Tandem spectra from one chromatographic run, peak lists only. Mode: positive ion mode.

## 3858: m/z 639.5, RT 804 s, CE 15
```
(107.1 8)
(119.1 15)
(173.1 8)
(255.2 9)
(283.3 72)
(284.3 12)
(311.3 16)
(311.3 23)
(313.3 12)
(337.3 8)
(337.3 16)
(339.3 26)
(340.3 12)
(389.3 8)
(465.7 8)
(486.1 10)
(600.5 31)
(601.5 12)
(603.6 8)
(639.5 999)
(639.6 18)
(639.6 16)
```

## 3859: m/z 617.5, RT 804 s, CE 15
```
(81.1 15)
(93.1 20)
(119.1 19)
(145.1 18)
(149.1 16)
(173.1 22)
(179.2 16)
(250.3 56)
(251.3 15)
(252.3 16)
(252.3 56)
(261.2 20)
(264.3 479)
(265.3 105)
(282.3 80)
(339.3 22)
(354.4 17)
(525.5 26)
(599.5 47)
(600.6 37)
(601.6 19)
(617.5 999)
```

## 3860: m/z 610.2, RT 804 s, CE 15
```
(73.0 56)
(147.1 184)
(148.1 36)
(207.0 51)
(221.1 367)
(222.1 105)
(265.0 40)
(267.0 512)
(268.0 165)
(269.0 68)
(281.1 391)
(282.1 90)
(283.1 88)
(327.0 95)
(355.1 999)
(356.1 341)
(357.1 154)
(357.1 60)
(401.0 165)
(402.0 94)
(403.0 51)
(610.2 185)
```

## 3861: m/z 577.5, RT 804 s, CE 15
```
(79.1 15)
(81.1 33)
(93.1 55)
(95.1 35)
(105.1 13)
(109.1 29)
(121.1 14)
(137.1 13)
(149.1 20)
(149.1 20)
(208.0 12)
(221.1 26)
(247.3 30)
(265.3 15)
(297.3 13)
(313.3 14)
(339.3 12)
(401.0 16)
(559.2 12)
(577.4 19)
(577.4 18)
(577.5 999)
```

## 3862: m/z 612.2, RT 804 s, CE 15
```
(73.0 280)
(147.1 585)
(148.1 155)
(207.0 160)
(221.1 732)
(222.1 224)
(223.1 157)
(267.0 902)
(268.0 505)
(269.0 510)
(270.0 163)
(281.1 572)
(282.1 335)
(283.1 281)
(339.3 162)
(355.1 816)
(356.1 999)
(357.1 863)
(358.1 363)
(402.0 182)
(403.0 333)
(612.2 274)
```

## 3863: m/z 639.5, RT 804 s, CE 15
```
(91.1 15)
(97.1 8)
(158.1 10)
(171.1 22)
(180.1 8)
(227.2 18)
(283.3 52)
(293.2 10)
(311.2 11)
(311.3 18)
(311.3 27)
(313.3 13)
(337.3 9)
(339.3 31)
(340.3 12)
(359.3 15)
(512.5 8)
(600.5 54)
(620.7 9)
(639.3 8)
(639.5 999)
(639.6 22)
```

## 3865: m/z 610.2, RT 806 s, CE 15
```
(73.1 87)
(147.1 182)
(221.1 324)
(222.1 101)
(223.1 42)
(265.0 70)
(267.0 642)
(268.0 154)
(269.0 58)
(281.1 406)
(282.1 122)
(283.1 57)
(327.0 77)
(355.1 999)
(356.1 349)
(357.1 228)
(385.0 55)
(401.0 224)
(402.0 107)
(415.1 67)
(489.1 44)
(610.2 151)
```

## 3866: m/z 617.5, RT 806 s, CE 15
```
(93.1 16)
(95.1 34)
(119.1 22)
(121.1 29)
(135.1 19)
(145.1 35)
(163.2 16)
(250.3 71)
(252.3 55)
(261.2 17)
(264.3 489)
(265.3 18)
(265.3 83)
(282.3 65)
(335.3 29)
(339.3 39)
(575.1 21)
(599.5 61)
(600.5 20)
(600.6 18)
(617.5 999)
```

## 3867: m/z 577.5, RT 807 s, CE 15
```
(80.1 15)
(81.1 42)
(91.1 21)
(95.1 40)
(107.1 18)
(123.1 19)
(135.1 39)
(149.1 19)
(163.2 15)
(220.2 16)
(221.1 17)
(246.5 14)
(265.3 65)
(281.1 25)
(282.3 13)
(313.3 16)
(321.3 17)
(355.1 14)
(426.3 17)
(577.4 15)
(577.5 13)
(577.5 999)
```

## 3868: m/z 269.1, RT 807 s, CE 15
```
(139.1 45)
(152.1 67)
(165.1 112)
(178.1 46)
(184.0 357)
(185.0 115)
(197.1 405)
(198.1 71)
(212.0 102)
(213.0 627)
(214.1 89)
(221.0 54)
(225.0 328)
(226.1 185)
(239.1 108)
(240.1 73)
(241.1 607)
(242.1 164)
(243.1 72)
(243.1 45)
(253.1 98)
(269.1 999)
```

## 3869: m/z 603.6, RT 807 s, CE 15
```
(81.1 49)
(83.3 27)
(93.1 41)
(95.1 75)
(95.1 25)
(107.1 51)
(109.1 26)
(121.1 42)
(147.1 22)
(149.1 52)
(197.1 37)
(203.1 35)
(217.1 22)
(247.3 64)
(264.3 177)
(265.3 54)
(265.3 60)
(282.3 48)
(427.1 23)
(603.5 31)
(603.6 999)
(603.6 39)
```

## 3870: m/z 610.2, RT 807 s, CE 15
```
(73.1 108)
(147.1 110)
(149.1 41)
(207.0 67)
(221.1 296)
(222.1 58)
(223.1 48)
(267.0 552)
(268.0 164)
(269.0 66)
(281.1 320)
(282.1 67)
(327.0 78)
(355.1 999)
(356.1 330)
(357.1 204)
(358.1 47)
(401.0 141)
(402.0 96)
(403.0 42)
(415.1 38)
(610.2 160)
```

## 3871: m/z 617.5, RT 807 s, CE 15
```
(250.3 51)
(252.3 53)
(264.3 642)
(265.3 106)
(282.3 51)
(291.2 20)
(339.3 40)
(543.5 29)
(544.5 20)
(599.5 42)
(600.5 43)
(617.5 999)
```

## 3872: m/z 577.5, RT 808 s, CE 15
```
(67.1 19)
(69.1 18)
(81.1 38)
(93.1 25)
(95.1 39)
(107.1 26)
(109.1 25)
(121.1 28)
(122.1 18)
(123.1 22)
(149.1 24)
(165.2 16)
(221.1 21)
(247.3 24)
(265.3 57)
(281.1 28)
(338.9 14)
(401.0 23)
(560.7 15)
(567.2 20)
(577.5 17)
(577.5 999)
```

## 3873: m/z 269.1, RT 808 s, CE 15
```
(152.1 67)
(165.1 74)
(171.0 52)
(184.0 488)
(185.0 79)
(193.1 41)
(197.1 270)
(198.1 51)
(212.0 39)
(213.0 757)
(214.0 94)
(215.0 38)
(216.5 38)
(225.0 402)
(226.1 221)
(239.1 55)
(240.1 89)
(241.1 659)
(242.1 173)
(243.1 62)
(253.1 69)
(269.1 999)
```

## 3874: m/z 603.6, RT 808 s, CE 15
```
(67.1 28)
(77.0 28)
(79.1 18)
(83.1 21)
(93.1 41)
(95.1 38)
(108.1 22)
(163.2 18)
(191.1 19)
(191.2 19)
(247.3 24)
(264.3 212)
(265.3 43)
(265.3 30)
(280.3 34)
(336.0 18)
(339.3 32)
(412.3 32)
(506.3 22)
(529.5 21)
(588.5 22)
(603.6 999)
```

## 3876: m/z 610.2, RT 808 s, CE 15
```
(73.1 99)
(147.1 162)
(207.0 48)
(221.1 391)
(222.1 122)
(251.0 55)
(265.0 47)
(267.0 588)
(268.0 152)
(269.0 45)
(281.1 448)
(282.1 132)
(283.1 60)
(327.0 92)
(355.1 999)
(356.1 340)
(357.1 174)
(401.0 182)
(402.0 42)
(403.0 50)
(415.1 64)
(610.2 159)
```

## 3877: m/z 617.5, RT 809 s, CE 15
```
(67.1 21)
(93.1 20)
(121.1 29)
(131.1 22)
(145.1 25)
(250.3 51)
(252.3 50)
(252.3 48)
(264.3 621)
(265.3 71)
(282.3 48)
(525.5 26)
(599.5 67)
(600.5 47)
(600.6 23)
(617.5 999)
```

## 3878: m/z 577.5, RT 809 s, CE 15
```
(67.1 43)
(71.1 14)
(81.1 45)
(85.1 19)
(93.1 17)
(95.1 17)
(107.1 23)
(109.1 17)
(121.1 61)
(135.1 16)
(139.1 14)
(147.1 20)
(224.1 18)
(242.0 17)
(265.3 30)
(265.3 14)
(267.0 31)
(281.1 17)
(355.1 16)
(401.0 32)
(577.4 18)
(577.5 999)
```

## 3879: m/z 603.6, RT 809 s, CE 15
```
(67.1 21)
(79.1 20)
(81.1 28)
(95.1 28)
(95.3 27)
(121.1 30)
(123.1 50)
(135.1 26)
(164.2 26)
(252.3 40)
(264.3 133)
(264.3 34)
(265.3 48)
(265.3 51)
(271.2 20)
(277.2 22)
(282.3 22)
(342.3 20)
(366.6 22)
(575.1 22)
(603.5 40)
(603.6 999)
```

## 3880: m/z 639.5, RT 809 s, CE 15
```
(97.1 9)
(145.1 10)
(171.1 10)
(198.1 10)
(269.2 13)
(283.3 20)
(311.3 12)
(313.3 14)
(313.3 12)
(337.3 45)
(339.3 16)
(340.3 14)
(359.3 11)
(360.3 11)
(404.3 10)
(455.7 9)
(495.2 10)
(511.4 14)
(600.5 37)
(601.5 13)
(625.5 9)
(639.5 999)
```

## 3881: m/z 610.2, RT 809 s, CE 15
```
(73.1 81)
(147.1 147)
(207.0 52)
(221.1 363)
(222.1 48)
(223.1 36)
(251.0 52)
(267.0 584)
(268.0 125)
(269.0 80)
(281.1 432)
(282.1 118)
(283.1 39)
(327.0 56)
(327.0 38)
(355.1 999)
(356.1 272)
(357.1 174)
(401.0 150)
(402.0 63)
(403.0 56)
(610.2 153)
```

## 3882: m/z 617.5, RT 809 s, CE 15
```
(81.1 21)
(95.1 20)
(131.1 20)
(149.1 22)
(250.3 42)
(252.3 59)
(261.2 30)
(264.3 609)
(265.3 100)
(282.3 27)
(282.3 40)
(283.3 26)
(339.3 53)
(525.5 26)
(575.1 24)
(599.5 37)
(599.5 22)
(600.6 29)
(617.5 999)
```

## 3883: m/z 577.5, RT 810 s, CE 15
```
(82.3 25)
(95.1 115)
(107.1 24)
(121.1 29)
(135.1 53)
(135.3 21)
(221.1 30)
(247.3 31)
(265.3 82)
(267.0 41)
(269.0 19)
(345.0 18)
(355.1 56)
(374.2 37)
(385.0 27)
(401.0 35)
(435.3 22)
(491.1 21)
(536.4 19)
(577.4 29)
(577.5 999)
(577.6 22)
```

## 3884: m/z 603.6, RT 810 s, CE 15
```
(81.1 44)
(83.1 15)
(95.1 73)
(120.1 22)
(121.1 14)
(121.1 18)
(135.1 85)
(167.2 15)
(264.3 178)
(265.3 20)
(265.3 35)
(266.3 16)
(282.3 37)
(339.3 50)
(349.4 22)
(503.0 21)
(527.3 33)
(551.4 15)
(557.4 23)
(562.7 19)
(585.5 15)
(603.6 999)
```

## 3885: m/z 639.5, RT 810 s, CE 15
```
(95.1 19)
(108.0 14)
(119.0 11)
(137.0 12)
(245.3 14)
(283.3 23)
(284.3 20)
(311.3 15)
(312.3 10)
(313.3 13)
(337.3 16)
(339.3 47)
(359.3 19)
(452.4 17)
(477.2 13)
(600.5 80)
(601.5 13)
(603.6 13)
(619.5 14)
(639.5 999)
(639.6 20)
(639.7 13)
```

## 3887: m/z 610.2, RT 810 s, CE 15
```
(73.1 90)
(147.1 162)
(149.1 37)
(207.0 60)
(221.1 370)
(222.1 107)
(223.1 34)
(267.0 558)
(268.0 152)
(269.0 75)
(281.1 340)
(282.1 101)
(283.1 36)
(327.0 87)
(355.1 999)
(356.1 342)
(357.1 206)
(401.0 162)
(402.0 58)
(415.1 51)
(610.2 137)
```

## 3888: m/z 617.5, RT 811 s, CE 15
```
(121.1 20)
(133.1 21)
(135.1 27)
(159.1 23)
(173.1 20)
(187.2 29)
(205.2 22)
(250.3 60)
(252.3 49)
(264.3 586)
(265.3 140)
(282.3 54)
(339.3 27)
(525.5 19)
(526.5 21)
(599.5 79)
(600.6 20)
(617.5 999)
```

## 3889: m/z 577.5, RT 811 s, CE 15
```
(69.1 18)
(81.1 26)
(95.1 34)
(105.1 29)
(107.1 25)
(109.1 25)
(121.1 45)
(123.1 17)
(135.1 16)
(152.9 21)
(220.9 15)
(239.2 16)
(265.3 27)
(281.1 20)
(340.1 22)
(355.1 40)
(433.9 20)
(536.9 21)
(577.4 16)
(577.4 22)
(577.5 999)
(577.7 19)
```

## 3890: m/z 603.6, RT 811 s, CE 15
```
(79.1 17)
(93.1 17)
(93.1 36)
(95.1 20)
(109.1 57)
(111.4 24)
(121.1 41)
(135.1 74)
(161.1 20)
(247.3 19)
(264.3 180)
(265.3 28)
(282.3 26)
(293.2 17)
(329.0 15)
(349.2 21)
(546.3 15)
(585.5 15)
(603.4 16)
(603.5 26)
(603.5 24)
(603.6 999)
```

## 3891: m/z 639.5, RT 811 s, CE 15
```
(53.7 40)
(95.1 10)
(137.0 10)
(137.2 11)
(227.2 11)
(261.6 12)
(275.2 12)
(303.2 11)
(311.3 15)
(311.3 10)
(313.3 30)
(339.3 27)
(358.9 11)
(395.5 10)
(419.3 17)
(517.5 13)
(592.5 12)
(600.5 32)
(600.5 12)
(639.3 11)
(639.5 11)
(639.5 999)
```

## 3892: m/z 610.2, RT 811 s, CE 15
```
(73.0 77)
(147.1 162)
(207.0 54)
(221.1 352)
(222.1 61)
(223.1 61)
(251.0 56)
(267.0 548)
(268.0 113)
(269.0 76)
(281.1 370)
(282.1 121)
(283.1 63)
(327.0 71)
(355.1 999)
(356.1 325)
(357.1 190)
(385.0 44)
(401.0 201)
(402.0 67)
(415.1 52)
(610.2 168)
```

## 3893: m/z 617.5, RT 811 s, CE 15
```
(81.1 24)
(93.1 24)
(105.1 32)
(107.1 30)
(121.1 28)
(133.1 23)
(145.1 26)
(249.1 24)
(250.3 40)
(252.3 66)
(264.3 651)
(265.3 122)
(282.3 79)
(283.3 22)
(317.3 22)
(339.3 29)
(431.4 22)
(525.5 30)
(599.5 63)
(600.5 23)
(600.6 24)
(617.5 999)
```

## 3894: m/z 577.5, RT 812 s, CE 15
```
(79.1 33)
(81.1 14)
(81.1 21)
(83.1 13)
(95.1 36)
(121.1 32)
(135.1 20)
(147.1 20)
(149.1 31)
(203.2 13)
(221.1 33)
(247.5 20)
(264.5 14)
(265.3 13)
(267.6 18)
(313.3 26)
(356.1 24)
(493.5 14)
(546.0 14)
(577.4 18)
(577.4 14)
(577.5 999)
```

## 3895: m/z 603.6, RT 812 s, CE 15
```
(81.1 24)
(93.1 38)
(95.1 37)
(97.1 23)
(109.1 41)
(115.1 24)
(121.1 31)
(135.1 32)
(137.1 25)
(165.6 20)
(178.2 22)
(247.3 30)
(264.3 141)
(265.3 75)
(265.3 39)
(282.3 27)
(293.2 20)
(498.2 27)
(563.5 38)
(603.3 24)
(603.5 31)
(603.6 999)
```

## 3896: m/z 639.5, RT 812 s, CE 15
```
(105.1 19)
(117.1 12)
(119.0 13)
(161.1 13)
(169.1 13)
(185.1 13)
(313.3 29)
(314.3 10)
(325.2 11)
(339.3 31)
(339.3 10)
(341.3 21)
(359.3 18)
(426.4 12)
(495.5 12)
(507.9 11)
(598.5 10)
(600.5 75)
(601.5 11)
(605.6 14)
(639.3 11)
(639.5 999)
```

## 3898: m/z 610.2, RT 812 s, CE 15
```
(73.1 62)
(147.1 144)
(207.0 62)
(221.1 379)
(222.1 75)
(251.0 48)
(265.0 62)
(267.0 540)
(268.0 146)
(269.0 68)
(281.1 441)
(282.1 112)
(283.1 85)
(327.0 67)
(355.1 999)
(356.1 302)
(357.1 207)
(401.0 147)
(402.0 70)
(403.0 45)
(415.1 52)
(610.2 146)
```

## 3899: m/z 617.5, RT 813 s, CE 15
```
(81.1 20)
(93.1 33)
(95.1 26)
(109.1 21)
(121.1 27)
(250.3 55)
(252.3 43)
(253.3 19)
(261.2 37)
(264.3 608)
(265.3 98)
(282.3 105)
(339.3 49)
(599.5 25)
(599.5 20)
(600.5 43)
(600.6 19)
(601.5 21)
(617.5 999)
```

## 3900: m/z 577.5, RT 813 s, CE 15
```
(81.1 19)
(95.1 54)
(109.1 25)
(109.1 43)
(111.0 19)
(121.1 29)
(139.1 18)
(153.1 21)
(221.1 34)
(249.1 22)
(265.3 39)
(267.0 34)
(281.1 32)
(295.3 22)
(321.7 19)
(324.2 21)
(342.4 39)
(349.3 16)
(355.1 22)
(424.7 18)
(430.0 25)
(577.5 999)
```

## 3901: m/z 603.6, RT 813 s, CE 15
```
(67.1 43)
(81.1 23)
(93.1 18)
(95.1 23)
(135.1 39)
(149.1 19)
(163.2 17)
(247.3 33)
(248.3 16)
(264.3 33)
(264.3 128)
(265.3 52)
(265.3 17)
(266.3 26)
(266.3 24)
(266.3 16)
(273.3 29)
(351.3 15)
(575.1 18)
(603.5 22)
(603.5 25)
(603.6 999)
```

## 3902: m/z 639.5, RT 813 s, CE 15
```
(105.1 12)
(137.0 11)
(145.1 12)
(186.1 10)
(227.2 10)
(229.2 14)
(283.3 14)
(283.3 35)
(293.2 14)
(311.3 14)
(313.3 22)
(328.9 10)
(337.3 26)
(339.3 14)
(339.3 35)
(341.3 16)
(600.5 60)
(604.6 17)
(612.8 16)
(623.6 11)
(639.5 999)
(639.6 11)
```

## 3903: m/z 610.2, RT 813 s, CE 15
```
(73.0 88)
(147.1 121)
(149.1 48)
(207.0 47)
(221.1 379)
(222.1 81)
(265.0 61)
(267.0 509)
(268.0 152)
(269.0 99)
(281.1 393)
(282.1 119)
(283.1 41)
(327.0 48)
(328.0 44)
(355.1 999)
(356.1 363)
(357.1 240)
(401.0 200)
(402.0 74)
(415.1 64)
(610.2 152)
```

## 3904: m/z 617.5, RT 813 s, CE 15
```
(95.1 41)
(107.1 21)
(109.1 25)
(121.1 17)
(145.1 27)
(250.3 76)
(252.3 27)
(252.3 27)
(261.2 19)
(264.3 504)
(265.3 94)
(282.3 82)
(282.3 20)
(338.3 18)
(339.3 42)
(525.5 23)
(526.5 21)
(543.5 19)
(600.5 31)
(600.6 17)
(617.5 19)
(617.5 999)
```

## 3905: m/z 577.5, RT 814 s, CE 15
```
(69.1 34)
(82.1 19)
(83.1 22)
(95.1 34)
(109.1 26)
(110.1 17)
(121.1 19)
(121.1 36)
(135.1 18)
(221.1 43)
(239.2 26)
(247.3 56)
(265.0 20)
(265.3 43)
(268.0 47)
(327.0 29)
(355.1 31)
(401.0 24)
(402.0 18)
(420.1 23)
(563.5 18)
(577.5 999)
```

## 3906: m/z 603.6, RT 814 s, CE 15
```
(55.1 18)
(67.1 23)
(69.1 18)
(79.1 26)
(93.1 21)
(95.1 28)
(121.1 38)
(121.4 23)
(135.1 51)
(165.2 21)
(177.2 18)
(264.3 186)
(265.3 67)
(265.3 64)
(293.2 20)
(320.3 46)
(339.3 20)
(341.3 23)
(419.1 18)
(523.3 27)
(603.5 26)
(603.6 999)
```

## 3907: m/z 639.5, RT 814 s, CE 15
```
(54.3 17)
(135.1 16)
(157.1 24)
(169.1 13)
(171.1 16)
(177.1 16)
(225.2 17)
(239.1 13)
(283.3 18)
(311.3 34)
(313.3 18)
(339.3 57)
(359.3 16)
(415.3 14)
(573.4 19)
(600.4 24)
(600.5 82)
(600.5 25)
(601.5 20)
(604.6 19)
(639.5 999)
(639.6 19)
```

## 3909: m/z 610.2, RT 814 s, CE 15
```
(73.1 84)
(147.1 152)
(148.1 38)
(149.1 35)
(207.0 36)
(221.1 354)
(222.1 82)
(251.0 59)
(267.0 567)
(268.0 120)
(269.0 81)
(281.1 360)
(282.1 93)
(283.1 39)
(327.0 91)
(355.1 999)
(356.1 372)
(357.1 196)
(401.0 186)
(402.0 77)
(415.1 54)
(610.2 174)
```

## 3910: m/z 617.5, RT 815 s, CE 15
```
(81.1 24)
(93.1 22)
(119.1 25)
(135.1 29)
(161.1 18)
(250.3 122)
(252.3 19)
(252.3 37)
(253.3 21)
(264.3 570)
(265.3 114)
(282.3 71)
(339.3 36)
(354.4 20)
(599.5 35)
(600.5 18)
(600.6 26)
(617.5 20)
(617.5 999)
```

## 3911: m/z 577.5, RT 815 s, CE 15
```
(79.1 23)
(81.1 21)
(92.1 16)
(95.1 30)
(135.1 39)
(139.1 20)
(148.1 18)
(149.1 18)
(149.1 20)
(221.1 67)
(226.1 16)
(265.0 13)
(265.3 38)
(267.0 22)
(323.1 18)
(327.0 17)
(387.0 15)
(402.0 17)
(417.0 19)
(507.6 12)
(577.4 13)
(577.5 999)
```

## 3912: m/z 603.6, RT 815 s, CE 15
```
(67.1 15)
(81.1 21)
(95.1 31)
(107.1 31)
(109.1 39)
(121.1 22)
(241.2 18)
(247.3 33)
(258.3 22)
(264.3 145)
(265.3 21)
(265.3 19)
(282.3 30)
(293.2 33)
(311.3 15)
(406.2 17)
(456.3 16)
(495.3 16)
(603.5 16)
(603.5 25)
(603.5 20)
(603.6 999)
```

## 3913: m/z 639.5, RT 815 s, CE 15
```
(91.1 11)
(137.0 12)
(183.1 9)
(211.2 11)
(215.2 10)
(229.1 8)
(283.3 13)
(303.2 12)
(311.3 9)
(313.3 23)
(337.3 26)
(340.3 11)
(343.3 9)
(370.2 10)
(389.3 11)
(468.1 13)
(600.5 68)
(601.5 14)
(614.5 9)
(639.5 14)
(639.5 999)
(639.6 8)
```

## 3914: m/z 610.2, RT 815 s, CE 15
```
(73.1 103)
(147.1 142)
(149.1 53)
(207.0 65)
(221.1 416)
(222.1 95)
(223.1 58)
(267.0 641)
(268.0 192)
(269.0 77)
(281.1 544)
(282.1 102)
(283.1 51)
(327.0 102)
(355.1 999)
(356.1 433)
(357.1 226)
(401.0 184)
(402.0 81)
(403.0 67)
(415.1 55)
(610.2 170)
```

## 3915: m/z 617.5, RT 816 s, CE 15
```
(95.1 21)
(147.1 21)
(163.2 20)
(250.3 96)
(252.3 25)
(264.3 594)
(265.3 101)
(282.3 47)
(283.3 30)
(525.5 32)
(599.5 68)
(600.5 51)
(600.6 19)
(617.5 999)
```

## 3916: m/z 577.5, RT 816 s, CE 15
```
(81.1 30)
(83.1 28)
(93.1 29)
(95.1 19)
(109.1 16)
(113.1 18)
(121.1 29)
(123.1 15)
(133.0 14)
(145.1 14)
(147.1 16)
(151.2 31)
(221.1 14)
(264.3 16)
(265.3 19)
(281.1 35)
(313.3 30)
(355.1 54)
(415.1 15)
(440.5 16)
(577.5 16)
(577.5 999)
```

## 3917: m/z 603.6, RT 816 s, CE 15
```
(67.1 39)
(95.1 95)
(107.1 12)
(109.1 28)
(121.1 28)
(135.1 27)
(136.5 19)
(162.8 15)
(236.2 19)
(261.0 15)
(264.3 192)
(265.3 11)
(265.3 38)
(282.3 18)
(293.2 20)
(319.3 12)
(360.2 11)
(551.4 16)
(580.7 19)
(603.5 16)
(603.6 999)
(603.6 13)
```

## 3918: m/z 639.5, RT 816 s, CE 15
```
(121.0 12)
(227.2 26)
(269.2 11)
(285.2 12)
(287.3 10)
(293.2 13)
(305.3 13)
(311.2 15)
(311.3 17)
(311.3 10)
(313.3 37)
(337.3 21)
(339.3 21)
(340.3 22)
(345.2 12)
(495.5 11)
(600.5 50)
(600.5 19)
(603.6 12)
(624.5 18)
(639.3 13)
(639.5 999)
```

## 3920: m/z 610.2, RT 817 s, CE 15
```
(73.1 89)
(147.1 200)
(207.0 59)
(221.1 346)
(222.1 57)
(265.0 56)
(267.0 609)
(268.0 49)
(268.0 111)
(269.0 81)
(281.1 362)
(282.1 84)
(283.1 53)
(327.0 81)
(355.1 999)
(356.1 337)
(357.1 208)
(401.0 209)
(402.0 59)
(403.0 38)
(415.1 74)
(610.2 145)
```

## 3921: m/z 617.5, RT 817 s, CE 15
```
(81.1 17)
(95.1 21)
(109.1 23)
(119.1 18)
(145.1 19)
(171.1 18)
(250.3 71)
(252.3 53)
(264.3 541)
(265.3 105)
(282.3 56)
(283.3 18)
(289.3 29)
(339.3 17)
(353.3 26)
(381.3 20)
(525.5 31)
(599.5 63)
(600.5 24)
(600.6 29)
(617.5 23)
(617.5 999)
```

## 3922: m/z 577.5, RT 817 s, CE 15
```
(69.1 18)
(81.1 56)
(85.1 14)
(95.1 27)
(95.1 39)
(109.1 99)
(121.1 39)
(135.1 32)
(147.1 21)
(163.2 16)
(221.1 54)
(224.1 26)
(247.3 26)
(286.1 15)
(323.1 17)
(356.1 20)
(357.1 16)
(403.0 19)
(577.4 17)
(577.5 16)
(577.5 21)
(577.5 999)
```

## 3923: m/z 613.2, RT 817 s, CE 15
```
(73.1 243)
(147.1 247)
(221.1 512)
(222.1 151)
(223.1 204)
(267.0 387)
(268.0 240)
(269.0 499)
(281.1 347)
(282.1 146)
(283.1 478)
(284.1 128)
(329.0 103)
(355.1 513)
(356.1 499)
(357.1 999)
(358.1 480)
(359.1 130)
(403.0 235)
(404.0 243)
(613.2 250)
(613.5 732)
```

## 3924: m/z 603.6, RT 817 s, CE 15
```
(69.1 15)
(93.1 21)
(95.1 56)
(97.1 23)
(105.1 22)
(109.1 23)
(121.1 15)
(135.1 16)
(135.1 63)
(189.1 17)
(217.1 16)
(247.3 23)
(252.3 16)
(264.3 140)
(265.3 55)
(339.3 16)
(340.3 19)
(441.3 23)
(445.1 15)
(567.0 17)
(603.5 17)
(603.6 999)
```

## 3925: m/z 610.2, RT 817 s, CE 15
```
(73.1 95)
(147.1 153)
(207.0 40)
(221.1 411)
(222.1 83)
(251.0 39)
(265.0 48)
(267.0 561)
(268.0 161)
(269.0 78)
(281.1 403)
(282.1 116)
(283.1 57)
(327.0 76)
(355.1 999)
(356.1 331)
(357.1 213)
(358.1 50)
(401.0 191)
(402.0 61)
(403.0 39)
(610.2 144)
```

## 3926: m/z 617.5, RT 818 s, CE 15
```
(93.1 20)
(95.1 28)
(107.1 21)
(131.1 21)
(135.1 40)
(145.1 19)
(250.3 58)
(252.3 84)
(264.3 527)
(265.3 102)
(282.3 65)
(303.3 18)
(339.3 18)
(525.5 24)
(525.5 20)
(526.5 20)
(544.5 21)
(599.5 49)
(600.5 30)
(600.6 21)
(617.5 999)
```

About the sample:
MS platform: Waters SYNAPT G2-S
